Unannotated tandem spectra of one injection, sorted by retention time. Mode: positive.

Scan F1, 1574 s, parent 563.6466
mass/charge;Relative intensity
121.1071;16
135.0895;27
223.2458;5
233.2224;39
234.2290;8
251.3041;100
252.3138;10
308.3449;4
313.3087;18
323.2773;5
489.7063;11
561.6494;11

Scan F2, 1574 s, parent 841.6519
mass/charge;Relative intensity
177.0547;36
221.1826;48
265.2300;50
309.3381;48
339.2512;75
353.2114;48
383.4526;67
397.3419;53
441.3267;38
485.3971;24
577.5627;24
591.4414;100
592.5768;21
603.3790;22
647.4808;21
709.5832;24
753.5831;47
797.5080;70

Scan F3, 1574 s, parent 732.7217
mass/charge;Relative intensity
547.4661;6
563.6453;6
589.5817;24
590.6157;11
715.5563;100
716.5438;37

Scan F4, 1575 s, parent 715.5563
mass/charge;Relative intensity
161.1328;13
177.1972;57
221.1897;36
227.2525;68
257.2995;69
265.2031;49
301.2179;62
309.2099;51
353.2848;43
397.2208;26
441.3080;20
495.5062;19
547.4475;100
548.3766;16
583.4874;18
627.5619;45
628.6743;15
671.4803;52

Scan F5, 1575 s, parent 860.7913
mass/charge;Relative intensity
265.2285;5
309.3265;4
353.1967;5
591.3547;6
841.6087;100
842.6005;50
843.7171;59
844.7156;23

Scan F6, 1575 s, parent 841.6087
mass/charge;Relative intensity
221.0800;38
265.3207;53
295.0506;16
309.2812;69
339.4188;76
353.2154;53
383.2558;64
397.3885;29
441.2413;35
485.3254;19
529.3266;21
591.5621;100
592.4722;16
709.5980;29
753.5928;61
797.5809;48
798.5370;17
823.1837;15

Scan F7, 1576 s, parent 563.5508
mass/charge;Relative intensity
123.1548;27
135.1747;44
149.1320;32
234.2663;6
239.2748;59
251.2625;100
307.3280;34
308.3308;10
309.3494;7
313.2827;18
314.2954;7
489.4890;22
507.5743;4
561.5418;40

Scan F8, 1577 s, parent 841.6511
mass/charge;Relative intensity
177.0623;40
265.2114;46
309.2956;63
339.4062;73
353.3829;44
383.4011;55
397.3320;36
441.3746;36
485.3531;37
503.4727;23
533.6159;21
547.4208;21
559.5259;23
577.4701;18
591.5258;100
592.4238;21
753.6805;61
797.6616;73

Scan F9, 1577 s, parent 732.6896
mass/charge;Relative intensity
547.4125;5
563.7173;5
589.6950;13
715.6100;100
716.6058;29

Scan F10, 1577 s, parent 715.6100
mass/charge;Relative intensity
161.1958;14
177.1308;56
227.2703;82
257.1864;47
265.2109;50
301.2664;73
309.2920;52
353.2884;39
397.2906;30
441.3109;24
495.4275;14
529.3862;14
547.4273;100
548.4991;19
627.5657;54
628.5979;15
671.5392;51
672.6606;18

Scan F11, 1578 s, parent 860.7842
mass/charge;Relative intensity
265.3197;4
397.2136;5
591.4727;6
841.7410;100
842.6609;39
843.6600;31
844.7024;12

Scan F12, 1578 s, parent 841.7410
mass/charge;Relative intensity
177.1502;32
221.2682;38
265.2463;39
309.2874;64
339.4001;60
353.3190;39
383.2041;57
397.2889;34
441.4253;34
485.2569;27
529.3881;24
577.5182;22
591.3948;100
621.6488;25
753.6065;49
754.5820;24
797.5920;70
798.6597;28

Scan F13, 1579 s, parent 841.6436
mass/charge;Relative intensity
177.1814;39
221.1208;45
265.1765;48
309.3138;63
339.3867;53
353.3574;64
383.3117;49
397.4232;33
441.3197;25
485.4480;31
533.5775;24
591.4625;100
621.6427;25
753.6576;42
754.6902;26
797.6899;60
798.7965;39
823.6915;20

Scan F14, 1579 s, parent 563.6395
mass/charge;Relative intensity
121.0720;14
165.2154;7
221.1480;4
234.2077;5
237.2059;12
239.1839;53
251.2933;100
293.3336;5
295.3391;5
307.3092;32
308.3304;5
313.3674;20
489.7173;8
561.6289;51

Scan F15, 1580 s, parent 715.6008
mass/charge;Relative intensity
221.1962;38
265.3050;60
301.2838;93
309.2623;64
353.2731;34
397.3336;34
441.3191;22
451.5047;15
485.4113;19
495.4300;23
539.5345;18
547.3735;100
548.3336;18
609.3275;17
627.4946;63
671.5588;64
672.5728;20
697.3506;17

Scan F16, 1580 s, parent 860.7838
mass/charge;Relative intensity
353.3437;4
591.5145;5
841.5637;100
842.6235;49
843.6360;26
844.7104;8

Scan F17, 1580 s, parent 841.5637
mass/charge;Relative intensity
177.2198;28
221.2326;18
265.1842;36
309.2699;42
339.3316;50
353.2351;26
383.3312;63
397.2893;37
441.3753;17
485.2574;19
529.4214;20
559.3542;21
591.4514;100
592.4274;17
709.7308;17
753.4586;49
754.4637;19
797.5683;52

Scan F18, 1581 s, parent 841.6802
mass/charge;Relative intensity
177.1507;25
221.1954;28
265.1735;28
309.2117;48
339.3094;64
353.3127;38
383.3392;45
397.2462;40
441.3777;24
485.4111;24
503.3999;15
591.4742;100
603.3331;14
691.4535;15
753.5777;62
754.5884;16
797.6130;56
823.4747;14

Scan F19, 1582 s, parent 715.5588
mass/charge;Relative intensity
177.1510;53
221.1147;42
227.2479;89
257.2829;49
265.2426;39
301.2037;78
309.1689;55
353.2827;40
397.3442;26
441.3874;23
451.4909;14
539.4992;15
547.4521;100
548.4599;15
583.5352;15
627.4664;49
671.6006;44
672.5873;18

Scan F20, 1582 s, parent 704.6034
mass/charge;Relative intensity
561.5844;16
562.5901;6
563.6431;100
564.5817;34

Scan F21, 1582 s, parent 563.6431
mass/charge;Relative intensity
121.1544;11
123.0614;14
136.0853;5
151.1071;13
163.1371;11
181.1770;4
209.0854;4
237.2175;17
239.2333;35
487.5900;4
489.7279;11
507.6028;6
561.6643;100

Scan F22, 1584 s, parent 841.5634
mass/charge;Relative intensity
177.1637;25
221.2088;34
265.2206;47
309.3135;49
339.2185;68
353.3203;45
383.3535;53
397.4462;37
441.4347;43
485.3510;24
503.4882;20
515.5383;19
591.4263;100
592.4410;22
603.4586;20
753.5347;50
754.4344;21
797.5977;60

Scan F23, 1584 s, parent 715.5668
mass/charge;Relative intensity
177.1864;44
221.0901;35
227.1677;100
257.2185;48
265.2436;39
301.1929;67
309.2562;37
353.2555;35
397.3160;22
433.2875;13
441.3352;19
495.5589;16
547.4263;89
548.4802;21
583.5075;16
627.4525;39
671.5240;44
672.6577;21

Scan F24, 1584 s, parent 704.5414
mass/charge;Relative intensity
561.5953;27
562.5650;12
563.6298;100
564.6497;31

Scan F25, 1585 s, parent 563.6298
mass/charge;Relative intensity
123.1482;8
149.1979;17
163.1820;7
221.2803;5
233.2583;23
239.2677;25
313.3774;7
561.5496;100

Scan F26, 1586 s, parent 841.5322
mass/charge;Relative intensity
177.2188;45
221.1384;38
265.3213;50
309.2189;60
339.4074;81
353.2604;39
383.2617;90
384.2411;20
397.4105;30
485.3126;24
503.4075;20
573.3416;21
577.4798;22
591.5115;100
592.4810;19
753.6411;61
754.5027;20
797.6344;66

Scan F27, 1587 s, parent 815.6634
mass/charge;Relative intensity
177.1967;35
221.2298;26
265.2403;49
309.2151;51
313.3735;94
353.3720;48
357.1585;100
397.2898;35
441.4731;31
485.3466;17
507.4567;18
529.2947;21
573.4877;18
591.5018;97
592.5053;22
683.6738;21
727.6487;40
771.5189;39

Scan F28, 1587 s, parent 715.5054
mass/charge;Relative intensity
221.1457;26
227.2087;100
228.2782;10
257.3216;31
265.1660;28
301.1389;35
309.2769;17
353.3284;17
397.3965;17
441.3337;10
451.4582;9
485.5006;8
489.4321;9
547.3660;52
548.4824;11
583.4407;11
627.4747;40
671.6143;43

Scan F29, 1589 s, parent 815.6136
mass/charge;Relative intensity
221.1803;33
265.1857;54
269.2443;21
309.2288;49
353.3718;47
357.1804;97
358.2694;15
397.2344;41
441.4200;32
485.4045;19
529.2739;16
551.6000;15
591.4927;100
595.5620;19
683.6877;21
727.7103;56
771.5598;54
772.5592;22

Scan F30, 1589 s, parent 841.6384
mass/charge;Relative intensity
221.1743;30
265.2690;55
309.2838;73
339.3002;50
353.2111;44
383.1996;50
384.3315;18
397.3745;27
441.3895;30
485.3458;18
529.4052;22
577.5663;21
591.5295;100
621.5416;20
709.5521;21
753.5982;63
754.5726;24
797.6408;68

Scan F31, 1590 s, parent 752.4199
mass/charge;Relative intensity
368.4435;51
369.4493;10
563.6334;100
564.6316;8
732.6092;4
733.3568;12
734.7615;13
735.3852;26

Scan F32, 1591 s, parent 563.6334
mass/charge;Relative intensity
139.0750;10
163.1592;27
165.1149;6
179.1225;7
191.1695;13
205.2547;8
237.2219;8
239.2563;100
257.3183;5
289.0021;5
309.3719;10
323.3718;9
335.1239;8
419.7390;6
471.5424;11
489.5489;17
507.7383;5
561.7132;32

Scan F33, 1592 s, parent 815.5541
mass/charge;Relative intensity
221.1716;39
265.1613;52
267.1807;17
309.2880;56
313.2449;68
353.2628;33
357.2139;66
397.2901;32
401.1711;15
441.4160;21
485.5408;16
503.5199;17
551.6355;14
591.4973;100
683.5687;15
727.5277;60
771.6297;56
772.7368;13

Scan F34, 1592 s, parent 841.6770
mass/charge;Relative intensity
177.1752;38
221.2792;41
265.1703;29
267.3120;23
309.2481;44
339.2660;65
353.3902;39
383.4474;58
397.2284;46
441.3503;37
485.3039;26
591.4044;100
592.4024;25
621.5007;24
735.5519;24
753.5775;49
754.6865;24
797.7620;54

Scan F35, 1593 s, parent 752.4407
mass/charge;Relative intensity
563.6257;100
564.6942;6
733.3864;14
734.6288;13
735.3813;29

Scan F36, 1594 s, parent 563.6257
mass/charge;Relative intensity
121.1561;13
135.1323;22
137.1771;20
139.1162;4
163.1748;8
165.1616;8
223.2500;9
251.2728;100
489.6799;12
561.6957;28

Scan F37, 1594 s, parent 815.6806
mass/charge;Relative intensity
221.1542;28
265.2927;51
309.1952;58
313.3199;86
353.3064;49
357.2172;100
397.2642;41
441.3766;34
485.3874;29
551.6866;20
591.5255;93
592.7236;19
683.5874;21
709.1695;19
727.6563;54
728.5999;22
771.5782;68
772.7335;26

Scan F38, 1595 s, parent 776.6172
mass/charge;Relative intensity
406.3810;4
407.3466;4
591.5307;100
592.5200;24
759.4586;21
760.4141;6

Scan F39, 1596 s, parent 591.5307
mass/charge;Relative intensity
175.1296;17
177.1274;100
221.1184;49
265.1216;47
283.1742;16
309.2814;65
327.3402;20
353.1791;55
371.2735;19
397.2933;32
415.3372;20
441.3365;45
459.3870;28
485.4178;25
503.2895;99
547.4234;74
548.5072;17
573.4127;29

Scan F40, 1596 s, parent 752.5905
mass/charge;Relative intensity
368.4421;95
369.4321;23
561.5858;5
563.5996;100
564.7238;8
733.3345;14
734.4838;11
735.3716;31

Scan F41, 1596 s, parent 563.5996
mass/charge;Relative intensity
117.0799;9
121.1235;37
135.1480;48
136.0329;11
149.1543;34
163.2003;34
187.2006;9
221.2580;21
233.2429;95
234.1993;25
239.2168;82
307.3488;100
308.3009;12
327.7168;12
470.6629;7
471.4527;7
489.5307;18
561.6165;51

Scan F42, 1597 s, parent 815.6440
mass/charge;Relative intensity
177.1828;32
221.1554;33
265.2024;53
309.2379;55
311.2297;17
353.2613;49
357.1899;100
358.4246;18
397.3151;44
441.3800;38
485.3568;27
507.4657;18
551.4555;18
591.4529;70
595.6104;23
727.6123;44
771.5280;70
772.6184;31

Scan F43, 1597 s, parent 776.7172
mass/charge;Relative intensity
406.3959;5
407.4373;5
591.4539;100
592.4775;27
759.4544;21
760.4424;8

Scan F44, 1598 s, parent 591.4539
mass/charge;Relative intensity
133.1725;100
175.0911;19
177.1278;93
221.0867;50
265.1566;52
309.3625;68
327.2158;16
353.3293;47
371.4014;22
397.3269;47
415.2733;15
441.3335;20
459.4366;27
485.4328;31
503.4070;65
547.3724;90
548.4927;13
573.4295;29

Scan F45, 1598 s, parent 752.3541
mass/charge;Relative intensity
369.4291;25
561.6302;10
563.5941;100
564.6018;10
732.7134;8
733.4995;18
734.4120;9
735.3782;37

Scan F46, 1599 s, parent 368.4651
mass/charge;Relative intensity
121.0307;7
151.1225;6
153.0987;8
161.1186;6
167.1665;7
175.1545;10
180.0075;8
221.2068;7
223.2802;16
235.1744;15
237.2633;11
241.2772;5
245.2656;7
267.1541;10
269.1910;8
333.3203;100
334.3412;20
352.4241;25

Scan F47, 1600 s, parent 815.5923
mass/charge;Relative intensity
177.0748;19
221.2440;27
265.1950;37
309.2827;52
313.3428;52
353.3885;40
357.3137;73
397.2917;23
441.3328;17
485.3642;25
551.4706;14
591.4623;100
683.7026;19
727.6286;49
728.7941;15
771.4943;37
772.7433;20
797.7236;13

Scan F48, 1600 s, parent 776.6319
mass/charge;Relative intensity
406.4382;5
407.4252;6
591.4766;100
592.5510;23
759.5353;20
760.5030;7

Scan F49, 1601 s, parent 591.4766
mass/charge;Relative intensity
133.1710;88
175.1439;15
177.1298;100
221.0784;57
265.1730;46
309.3157;54
327.2721;20
353.3243;49
397.3701;32
415.4478;12
441.3696;35
459.4693;21
485.4098;34
503.3940;82
504.4207;14
547.3943;77
548.2877;15
573.3560;38

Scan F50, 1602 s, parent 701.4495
mass/charge;Relative intensity
177.1768;50
221.1790;43
265.1533;51
287.3367;72
309.3199;39
331.0714;17
353.3434;45
397.3492;31
441.4123;26
485.4088;23
503.4477;15
529.1805;18
547.5073;100
548.4993;14
569.5298;19
613.5002;49
657.6678;64
683.4397;20

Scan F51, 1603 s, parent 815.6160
mass/charge;Relative intensity
177.1446;40
221.1390;39
265.2130;39
309.1346;45
313.3237;71
353.3555;44
357.3499;92
358.3403;18
397.3426;32
441.4074;38
551.5825;19
591.4316;100
592.4174;21
683.5682;19
709.5056;18
727.5760;59
771.5475;57
772.6447;25

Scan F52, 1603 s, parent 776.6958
mass/charge;Relative intensity
406.4284;8
407.4653;6
591.4862;100
592.4861;25
759.4012;23
760.6104;7

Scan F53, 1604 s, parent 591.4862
mass/charge;Relative intensity
133.1620;100
175.1505;12
177.1605;82
219.2771;13
221.1634;45
265.2185;40
309.2818;59
353.3724;34
371.4253;14
397.3675;28
415.3370;12
441.3358;27
459.4452;18
485.4181;30
503.4471;73
547.4223;81
548.4531;13
573.4305;23

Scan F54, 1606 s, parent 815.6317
mass/charge;Relative intensity
221.2372;47
265.2675;77
309.1960;67
313.3643;98
353.2127;66
357.4272;100
397.3115;52
441.3852;46
503.4147;20
529.4550;23
591.4766;98
592.4565;23
595.5153;39
683.6918;27
727.5883;68
771.6409;59
772.6330;20
795.6625;41

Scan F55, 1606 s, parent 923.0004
mass/charge;Relative intensity
190.2460;6
208.1896;100
209.2671;8
270.2299;48
288.2447;8
537.5253;5
624.6273;9
642.6368;6
852.7651;30
853.8450;5
903.8193;20
904.8221;13
905.8353;14
906.8875;6
920.8332;15

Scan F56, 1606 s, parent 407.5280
mass/charge;Relative intensity
210.1920;5
339.7271;4
363.3509;5
387.3497;6
388.6552;5
389.3306;12
390.3142;8
391.4377;100
405.4671;22

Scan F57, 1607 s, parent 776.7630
mass/charge;Relative intensity
406.4311;10
407.4828;8
547.3967;4
591.4891;100
592.4458;27
733.6875;6
758.8730;5
759.5247;21
760.5938;8

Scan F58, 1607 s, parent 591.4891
mass/charge;Relative intensity
133.1434;80
177.1821;96
221.2226;57
265.2122;51
267.2627;18
309.3024;46
327.3220;17
353.1997;45
371.3300;21
397.3677;38
415.3737;18
441.3507;30
459.3524;18
485.3998;24
503.3619;100
547.4395;75
548.4689;19
573.3334;31

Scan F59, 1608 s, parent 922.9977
mass/charge;Relative intensity
190.2283;7
208.2278;100
209.2182;8
270.1112;55
271.0706;5
288.2618;12
624.6666;6
642.5779;5
852.7641;13
853.8132;6
902.7080;5
903.7339;9
904.7993;28
906.0173;9
920.8133;16

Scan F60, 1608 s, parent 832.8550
mass/charge;Relative intensity
309.2855;4
313.2377;4
591.5811;5
676.8035;5
815.5545;100
816.6579;37
830.7765;12

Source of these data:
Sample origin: Natrarchaeobius chitinivorans
MS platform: LTQ XL
Material: archaeal biomass lipid extract
Setting: hypersaline lake isolate
Project: Lipidome of archaea From Hypersaline Lakes2
Repository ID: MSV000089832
